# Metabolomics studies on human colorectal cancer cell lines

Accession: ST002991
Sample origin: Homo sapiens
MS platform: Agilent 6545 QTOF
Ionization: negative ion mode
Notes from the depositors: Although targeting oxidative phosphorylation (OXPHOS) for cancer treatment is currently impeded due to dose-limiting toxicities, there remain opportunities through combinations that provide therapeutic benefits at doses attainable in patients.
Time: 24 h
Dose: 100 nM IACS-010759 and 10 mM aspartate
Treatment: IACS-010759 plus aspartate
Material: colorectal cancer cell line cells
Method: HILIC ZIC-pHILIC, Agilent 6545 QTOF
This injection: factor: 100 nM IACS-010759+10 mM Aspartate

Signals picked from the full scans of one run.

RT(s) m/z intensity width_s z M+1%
125 342.025 3.2e4 2 1 9
125 342.047 1.6e4 3 - -
125 298.056 1.2e4 5 - -
126 418.079 3.1e5 6 1 18
126 435.083 3.1e5 7 1 25
126 234.004 2.5e5 9 1 15
126 234.023 1.3e5 9 1 11
126 416.090 1.2e5 5 - -
126 434.100 9.6e4 7 - -
126 373.082 9.1e4 6 - -
126 326.030 9.0e4 8 1 16
126 190.014 8.8e4 10 1 17
126 329.092 8.8e4 7 1 22
126 616.065 8.4e4 6 - -
126 799.133 8.3e4 5 1 46
126 252.034 8.2e4 16 - -
126 146.025 6.1e4 9 1 13
126 433.067 5.9e4 7 - -
126 389.077 5.8e4 6 1 27
126 817.145 5.3e4 7 1 49
126 634.076 5.1e4 7 1 50
126 373.104 4.8e4 7 - -
126 190.031 4.8e4 9 1 13
126 708.094 4.7e4 5 2 46
126 329.114 4.6e4 7 - -
126 391.093 4.3e4 5 1 25
126 508.063 4.0e4 5 2 64
126 717.102 3.4e4 5 1 29
126 517.069 3.2e4 6 - -
126 433.090 3.1e4 8 - -
126 617.084 3.1e4 5 1 24
126 389.099 3.0e4 6 - -
126 146.039 3.0e4 9 - -
126 372.098 2.8e4 5 - -
126 233.020 2.7e4 9 - -
126 507.562 2.6e4 5 - -
126 347.103 2.5e4 7 - -
126 516.570 2.4e4 5 - -
126 599.155 2.4e4 4 1 40
126 407.090 2.3e4 6 - -
126 1016.133 2.3e4 5 1 85
126 726.106 2.3e4 5 - -
126 599.099 2.2e4 5 2 64
126 617.165 2.2e4 5 1 37
126 451.079 2.1e4 9 1 28
126 477.731 2.1e4 5 - -
126 298.035 2.1e4 5 - -
126 138.020 2.1e4 10 - -
126 716.605 2.0e4 4 - -
126 426.083 2.0e4 5 - -
126 164.035 2.0e4 12 - -
126 344.042 1.9e4 11 1 30
126 390.107 1.9e4 5 - -
126 835.156 1.6e4 6 1 51
126 189.031 1.6e4 6 - -
126 526.073 1.6e4 7 2 52
126 547.082 1.5e4 5 1 27
126 251.031 1.5e4 12 - -
126 653.081 1.5e4 9 1 33
126 325.046 1.4e4 8 - -
126 233.039 1.4e4 9 - -
126 347.125 1.4e4 6 - -
126 483.736 1.4e4 4 3 54
126 525.577 1.3e4 6 - -
126 224.020 1.3e4 10 - -
126 238.051 1.3e4 9 - -
126 425.587 1.3e4 3 - -
126 372.121 1.3e4 5 - -
126 707.599 1.2e4 4 - -
126 687.123 1.2e4 8 - -
126 344.062 1.2e4 10 - -
126 138.034 1.1e4 7 - -
126 669.113 1.1e4 7 - -
126 303.545 1.1e4 5 - -
126 206.009 1.1e4 8 - -
126 852.180 1.1e4 7 - -
126 405.074 1.1e4 6 1 37
126 252.015 1.6e5 17 1 23
126 252.998 3.5e4 17 - -
128 282.041 1.2e4 14 - -
129 268.010 1.2e4 18 - -
162 218.993 1.1e4 47 - -
165 131.013 1.4e4 50 - -
183 126.904 1.2e4 55 - -
187 904.618 1.8e4 9 1 56
187 906.632 1.2e4 9 1 54
188 888.608 2.3e4 16 - -
189 778.513 5.3e4 11 1 46
191 867.524 1.2e4 17 - -
191 889.613 1.3e4 11 - -
192 865.500 2.6e4 18 1 53
192 786.528 2.3e4 29 - -
192 909.547 1.1e4 20 1 59
192 795.528 1.1e4 9 - -
193 887.564 5.5e4 20 1 50
193 837.542 2.0e4 22 - -
194 885.548 7.4e4 19 1 49
194 473.304 7.1e4 21 - -
194 883.532 2.8e4 18 1 52
194 745.499 1.9e4 18 - -
